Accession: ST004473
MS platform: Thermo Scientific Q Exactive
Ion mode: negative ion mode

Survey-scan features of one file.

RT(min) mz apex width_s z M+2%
2.57 420.297 3.5e6 8 - -
2.57 437.227 3.2e6 7 1 106
2.57 357.302 1.3e6 8 1 -
2.57 110.976 9.8e5 8 - -
2.57 257.240 4.2e5 9 - -
2.58 78.919 1.2e7 9 - -
2.58 417.593 2.7e6 4 1 -
2.58 239.060 1.6e6 6 1 11
2.58 723.595 5.3e5 6 1 -
2.58 389.045 4.3e6 7 1 -
2.58 146.966 1.6e6 4 - -
2.58 329.270 1.3e6 8 1 -
2.58 223.028 9.2e5 7 - -
2.59 389.291 5.3e8 8 1 3
2.59 393.278 7.5e6 8 1 31
2.59 392.266 2.0e6 7 1 -
2.59 695.564 1.6e6 5 1 10
2.59 409.196 1.5e6 7 1 106
2.59 376.271 8.7e5 7 - -
2.59 421.300 8.0e5 8 - -
2.59 390.544 7.6e5 6 - -
2.60 365.247 5.7e6 7 1 30
2.60 667.533 1.3e6 5 1 13
2.60 429.195 4.9e5 8 1 -
2.60 666.537 4.2e5 6 - -
2.61 255.233 3.8e7 9 1 -
2.61 389.535 4.4e6 4 1 -
2.61 89.024 1.5e6 62 - -
2.61 155.002 1.5e6 2 - -
2.61 431.301 1.5e6 6 1 -
2.62 361.260 1.0e7 7 1 2
2.62 375.276 8.0e6 8 1 3
2.62 417.049 1.6e6 4 - -
2.63 106.041 5.0e5 3 - -
2.64 473.218 3.1e6 6 1 4
2.64 227.202 5.4e5 9 1 -
2.67 158.061 2.0e6 8 1 -
2.67 202.051 4.6e5 6 1 -
2.68 433.317 6.8e5 6 1 -
2.68 417.054 5.4e5 2 - -
2.69 126.905 9.2e5 16 - -
2.70 115.921 5.2e5 16 - -
2.70 110.976 4.8e5 6 - -
2.72 106.041 5.9e5 2 - -
2.72 169.098 4.3e5 5 1 -
2.74 135.045 7.4e5 11 1 -
2.74 174.056 5.6e5 6 1 -
2.74 190.051 4.6e5 6 1 -
2.77 144.045 2.7e6 6 1 -
2.77 463.328 6.9e5 6 1 -
2.81 146.025 5.6e5 8 1 -
2.92 345.088 9.6e5 8 - -
2.92 365.247 4.4e5 4 1 30
2.96 330.919 4.6e5 7 1 37
2.97 134.895 4.2e6 10 - -
2.97 92.928 2.6e6 10 - -
2.97 94.925 1.9e6 10 - -
2.97 136.892 1.3e6 10 - -
2.97 159.056 8.2e5 4 1 -
2.97 135.895 4.9e5 10 1 36
2.98 96.970 9.9e5 12 - -
3.01 208.935 2.4e6 10 - -
3.01 210.932 9.7e5 10 - -
3.06 105.989 4.4e5 40 - -
3.07 141.017 2.3e6 25 1 -
3.07 155.002 1.5e6 80 - -
3.10 116.072 1.4e6 57 - -
3.15 99.006 4.9e5 22 - -
3.17 134.047 4.4e5 66 - -
3.18 119.017 1.4e6 47 1 -
3.19 157.997 4.2e5 2 - -
3.21 76.970 4.9e5 51 - -
3.25 86.000 2.1e6 44 - -
3.26 158.124 7.1e5 5 - -
3.32 157.998 9.3e5 8 1 -
3.33 83.025 5.2e5 66 - -
3.36 158.061 7.2e7 28 1 1
3.36 155.062 1.4e6 23 1 -
3.39 130.066 2.7e6 28 - -
3.40 157.998 9.5e5 4 - -
3.41 95.025 4.7e5 25 1 -
3.42 144.046 1.3e7 26 1 1
3.43 129.056 1.8e6 30 - -
3.45 158.124 9.5e5 5 - -
3.52 283.264 7.2e6 20 1 -
3.52 281.249 1.3e6 43 1 -
3.52 158.124 7.9e5 4 1 -
3.53 126.905 6.2e5 65 - -
3.54 158.125 7.3e5 3 1 -
3.54 269.249 4.2e5 39 - -
3.56 253.218 1.1e6 37 1 -
3.58 157.998 6.3e5 9 - -
3.59 255.233 1.5e7 19 1 1
3.64 293.176 5.5e5 15 1 -
3.73 227.202 1.4e6 27 1 -
3.73 213.052 1.3e6 27 1 -
3.73 241.218 9.2e5 32 - -
3.86 119.947 4.3e5 67 - -
3.93 199.170 1.2e6 19 1 -
3.95 112.052 1.2e6 126 - -
3.96 159.056 4.5e5 18 1 -
3.97 160.040 8.4e5 49 1 -
3.97 167.061 4.2e5 11 1 -
3.99 135.045 8.4e5 21 1 -
3.99 298.943 6.9e5 24 1 -
4.00 325.185 9.8e5 22 1 5
4.00 339.200 6.4e5 22 1 -
4.00 265.148 5.4e5 25 1 4
4.01 311.169 1.2e6 22 1 4
4.01 297.153 5.4e5 22 1 5
4.04 345.088 1.3e6 8 1 3
4.04 171.139 8.5e5 9 1 -
4.04 171.056 7.2e5 19 1 -
4.04 163.077 5.8e5 7 1 -
4.04 269.213 4.9e5 9 1 -
4.04 217.062 4.4e5 6 - -
4.06 174.056 2.2e6 6 1 -
4.06 190.051 2.1e6 6 1 12
4.06 172.041 1.5e6 6 1 -
4.06 218.046 1.1e6 6 1 -
4.06 169.098 6.1e5 6 1 -
4.09 87.973 7.7e5 7 - -
4.09 145.041 6.2e5 6 1 -
4.09 89.970 5.7e5 7 - -
4.11 95.025 5.0e6 6 1 -
4.11 241.074 2.6e6 6 1 -
4.11 152.035 8.6e5 7 1 -
4.11 182.046 7.3e5 6 - -
4.11 265.075 6.7e5 7 1 -
4.11 248.980 4.6e5 7 - -
4.21 94.981 1.9e6 25 - -
4.21 134.895 1.4e6 18 - -
4.21 141.017 6.5e5 51 1 -
4.21 119.017 6.1e5 41 - -
4.21 208.935 4.3e5 13 - -
4.21 136.892 4.2e5 18 - -
4.23 155.002 1.2e6 59 - -
4.23 106.041 4.9e5 13 1 -
4.28 121.041 1.6e6 7 1 -
4.33 96.970 6.0e5 51 - -
4.36 219.176 4.6e5 92 1 -
4.38 406.168 1.3e7 9 1 3
6.28 138.056 5.6e5 46 - -
6.30 122.061 4.8e5 42 1 -
6.32 168.067 7.5e6 44 1 1
6.32 206.040 5.9e5 44 - -
6.35 204.043 1.8e6 43 - -
6.35 166.051 6.7e5 49 1 -
6.37 150.056 3.1e6 43 1 -
6.66 201.055 4.9e5 21 1 34
6.97 327.486 9.9e5 64 - -
6.97 490.490 6.3e5 61 - -
6.99 195.976 8.7e6 73 - -
6.99 301.983 2.6e6 57 - -
6.99 329.483 2.3e6 70 - -
6.99 356.983 2.2e6 63 - -
6.99 330.482 2.0e6 59 - -
6.99 355.985 2.0e6 47 - -
6.99 328.485 1.9e6 61 - -
6.99 462.990 1.7e6 46 1 68
6.99 409.987 1.4e6 44 1 45
6.99 246.983 1.2e6 59 - -
6.99 460.993 1.0e6 41 - -
6.99 357.982 1.0e6 70 - -
6.99 407.990 9.6e5 39 - -
6.99 461.992 8.5e5 40 - -
6.99 305.977 8.1e5 41 - -
6.99 383.485 7.8e5 40 - -
6.99 358.981 7.7e5 24 - -
6.99 498.991 7.6e5 41 1 51
6.99 515.993 7.5e5 57 1 83
6.99 489.492 7.5e5 41 - -
6.99 408.988 7.4e5 21 - -
6.99 353.988 6.7e5 59 - -
6.99 500.322 6.7e5 30 - -
6.99 838.007 6.5e5 24 1 58
6.99 499.657 6.2e5 37 - -
6.99 381.488 5.9e5 47 - -
6.99 694.668 5.7e5 37 1 67
6.99 384.484 5.6e5 60 - -
6.99 695.334 5.4e5 23 - -
6.99 491.489 5.3e5 39 - -
6.99 488.493 5.2e5 60 - -
6.99 836.011 5.2e5 33 1 -
6.99 694.003 5.0e5 37 1 90
6.99 497.660 4.9e5 57 1 -
6.99 302.982 4.6e5 23 - -
7.01 142.973 1.0e7 60 - -
7.01 140.976 1.0e7 60 - -
7.01 70.946 7.6e6 50 - -
7.01 87.973 6.9e6 41 - -
7.01 193.979 6.9e6 79 - -
7.01 72.943 5.9e6 50 - -
7.01 89.970 4.5e6 50 - -
7.01 197.973 4.4e6 67 - -
7.01 144.970 3.5e6 59 - -
7.01 248.980 2.3e6 44 - -
7.01 125.946 2.2e6 47 - -
7.01 123.949 2.2e6 47 - -
7.01 303.980 2.2e6 40 - -
7.01 354.986 1.9e6 54 - -
7.01 250.977 1.4e6 56 - -
7.01 108.920 1.3e6 37 - -
7.01 106.923 1.2e6 50 - -
7.01 74.940 1.1e6 37 - -
7.01 299.986 1.1e6 54 - -
7.01 331.480 1.0e6 51 - -
7.01 199.970 9.8e5 64 - -
7.01 382.487 8.4e5 24 - -
7.01 498.325 7.8e5 37 - -
7.01 91.967 7.7e5 49 - -
7.01 127.944 7.4e5 34 - -
7.01 436.488 5.7e5 56 - -
7.01 435.490 5.7e5 21 - -
7.01 437.487 5.1e5 41 - -
7.01 332.479 4.4e5 60 - -
7.01 252.974 4.2e5 34 - -
7.04 117.019 5.3e6 10 1 -
7.04 128.035 4.9e6 13 1 -
7.04 123.048 1.8e6 11 - -
7.04 131.035 1.1e6 10 - -
7.04 187.098 9.6e5 11 1 -
7.04 108.029 7.3e5 10 - -
7.04 159.086 6.5e5 10 - -
7.04 145.051 6.1e5 11 - -
7.04 116.035 5.3e5 16 - -
7.06 77.015 9.4e5 16 - -
7.06 173.082 6.5e5 11 1 -
7.06 159.066 5.6e5 9 - -
7.06 87.009 4.2e5 36 - -
7.09 101.024 1.7e6 9 - -
7.09 75.009 1.2e6 27 - -
7.09 92.034 1.1e6 24 - -
7.09 129.056 9.0e5 26 1 -
7.09 88.004 5.3e5 17 - -
7.11 89.024 3.7e6 64 1 1
7.11 92.928 3.5e6 20 - -
7.11 94.925 2.4e6 21 - -
7.11 73.029 1.1e6 55 1 -
7.11 96.922 4.2e5 17 - -
7.13 105.038 7.2e5 128 - -
7.16 255.233 2.4e6 188 1 1
7.16 190.037 1.7e6 11 1 -
7.16 283.264 1.1e6 170 1 -
7.16 96.970 7.1e5 30 - -
7.16 166.051 6.2e5 16 1 -
7.16 101.061 5.8e5 118 - -
7.16 87.045 5.8e5 68 - -
7.16 164.035 5.2e5 7 - -
7.16 138.056 4.4e5 11 - -
7.16 116.973 4.2e5 70 - -
7.16 330.919 4.2e5 10 1 39
7.18 219.037 6.6e6 13 - -
7.18 134.895 2.3e6 20 - -
7.18 221.034 2.2e6 13 - -
7.18 234.048 1.0e6 12 - -
7.18 208.935 9.5e5 16 - -
7.18 115.076 8.0e5 120 - -
7.18 136.892 7.5e5 22 - -
7.18 182.930 7.3e5 7 - -
7.18 90.019 5.7e5 39 - -
7.18 218.034 5.2e5 13 - -
7.18 155.911 5.2e5 7 - -
7.18 134.047 4.9e5 269 1 -
7.18 281.249 4.3e5 188 - -
7.21 126.905 4.5e5 20 - -
7.21 209.949 4.3e5 7 1 -
7.25 143.108 7.8e5 379 - -
7.25 157.123 6.2e5 366 - -
7.33 118.041 9.1e5 38 - -
7.35 183.061 6.4e5 38 - -
7.35 279.039 6.3e5 9 1 32
7.37 136.052 5.3e5 38 - -
7.37 179.038 4.4e5 96 - -
7.71 157.037 4.6e5 10 - -
7.76 103.040 5.5e6 12 1 1
8.30 218.103 4.1e7 10 1 1
8.30 281.099 2.5e6 10 1 1
8.30 437.214 1.5e6 7 1 2
8.30 146.082 8.2e5 10 1 -
8.30 254.080 7.8e5 9 1 34
8.30 300.107 5.8e5 10 1 -
8.30 171.114 4.6e5 10 1 -
8.34 144.103 4.8e5 14 1 -
8.63 116.051 1.0e6 6 1 -
8.66 146.966 1.3e6 126 - -
8.66 285.086 4.4e5 16 1 -
8.68 203.083 2.0e7 14 1 1
8.68 190.037 1.5e6 24 1 -
8.68 116.051 1.2e6 7 1 -
8.68 126.905 5.0e5 27 - -
8.70 121.030 2.2e6 612 - -
8.70 116.035 4.2e5 17 - -
8.73 164.072 1.9e8 16 1 -
8.73 147.045 8.2e6 14 1 -
8.73 246.075 2.6e6 18 1 -
8.73 351.133 8.4e5 13 1 -
8.73 165.069 7.1e5 14 1 12
8.73 204.064 5.5e5 18 1 -
8.73 260.060 4.5e5 14 1 -
8.73 445.092 4.3e5 10 1 39
8.75 123.902 8.2e5 18 - -
8.75 340.034 7.3e5 16 1 35
8.75 132.868 5.2e5 38 - -
8.75 73.029 4.3e5 8 - -
8.84 164.005 1.3e6 9 - -
8.87 141.017 1.2e7 180 1 -
8.89 217.003 2.6e6 58 - -
8.99 164.139 4.9e5 6 - -
9.01 112.052 5.0e5 155 - -
9.06 130.040 4.5e6 7 1 -
9.08 130.134 2.2e6 7 1 -
9.08 73.029 4.3e5 32 - -
9.10 170.080 8.1e5 15 - -
9.10 226.075 7.4e5 15 - -
9.10 288.077 4.2e5 13 1 -
9.13 130.087 4.8e8 15 1 -
9.13 212.090 3.9e6 17 1 -
9.13 119.017 2.0e6 22 - -
9.13 283.164 1.7e6 10 1 -
9.13 131.084 1.6e6 15 1 -
9.13 261.182 8.0e5 10 1 -
9.13 377.123 5.1e5 10 1 43
9.15 306.050 7.0e5 14 1 37
9.24 130.040 3.7e6 6 - -
9.29 115.076 5.0e5 27 - -
9.36 83.025 5.3e5 28 - -
9.43 130.040 9.4e5 7 - -
9.57 130.040 4.1e6 6 1 -
9.60 128.036 2.1e6 23 1 3
9.60 169.098 4.2e5 10 1 -
9.62 130.087 4.6e8 15 1 -
9.62 131.084 1.7e6 15 1 -
9.62 226.075 7.0e5 14 1 -
9.62 179.038 4.5e5 86 1 -
9.64 212.090 3.8e6 17 1 -
9.64 283.164 1.4e6 11 1 -
9.64 170.080 6.4e5 14 - -
9.64 261.182 4.8e5 11 1 -
9.67 306.050 5.3e5 15 1 43
9.69 112.052 4.8e5 6 - -
9.71 130.104 4.7e5 11 - -
9.95 230.047 7.2e5 20 1 6
9.97 148.044 1.7e7 23 1 5
10.02 130.040 7.5e5 7 - -
10.04 217.003 3.0e6 58 - -
10.04 130.135 5.7e5 10 - -
10.04 156.991 4.8e5 179 - -
10.09 201.026 1.3e6 37 1 14
10.14 174.992 7.0e5 37 1 -
10.21 298.161 2.6e6 9 1 1
10.24 196.062 3.6e6 9 1 1
10.24 199.969 2.0e6 10 1 8
10.24 99.006 1.0e6 94 1 -
10.26 165.019 1.8e6 7 1 -
10.26 316.117 6.1e5 7 - -
10.26 149.047 4.8e5 16 - -
10.26 187.098 4.4e5 7 1 -
10.28 116.929 1.9e6 16 - -
10.28 265.083 1.7e6 9 1 -
10.28 194.906 8.7e5 21 - -
10.31 284.145 7.6e5 9 1 -
10.31 134.895 6.1e5 16 - -
10.45 400.112 7.2e5 11 1 8
10.48 405.105 5.4e5 18 1 -
10.50 180.067 1.0e8 14 1 1
10.50 383.123 3.6e6 11 1 1
10.50 262.070 1.7e6 18 1 -
10.50 119.050 1.6e6 13 1 -
10.50 163.040 1.6e6 14 1 2
10.50 265.044 1.1e6 14 1 -
10.50 93.035 1.1e6 13 1 -
10.50 361.141 6.5e5 10 1 -
10.52 202.049 1.8e6 24 1 -
10.62 180.145 5.3e5 10 - -
10.64 115.077 5.8e5 216 - -
10.78 357.110 2.0e6 16 1 1
10.78 112.052 4.5e5 104 - -
10.83 116.032 2.7e6 7 - -
10.88 116.072 2.3e8 15 1 -
10.88 198.075 1.4e6 18 1 -
10.88 117.069 8.5e5 17 1 -
10.88 156.064 5.4e5 8 - -
10.92 94.981 4.5e6 75 - -
10.92 123.902 4.7e5 20 - -
11.02 116.032 1.9e6 7 - -
11.09 172.958 4.2e5 73 - -
11.16 116.032 8.3e5 9 - -
11.37 285.002 6.7e5 11 1 -
11.40 116.032 4.5e5 24 1 -
11.42 184.995 6.3e5 4 - -
11.44 248.072 7.4e6 39 1 -
11.44 91.031 8.8e5 7 - -
11.47 247.069 6.0e5 38 - -
11.51 184.996 2.2e6 24 - -
11.51 366.150 1.0e6 25 - -
11.51 143.024 8.8e5 32 1 -
11.51 92.006 7.6e5 17 - -
11.56 92.062 6.1e5 7 - -
11.58 302.155 5.5e5 24 1 -
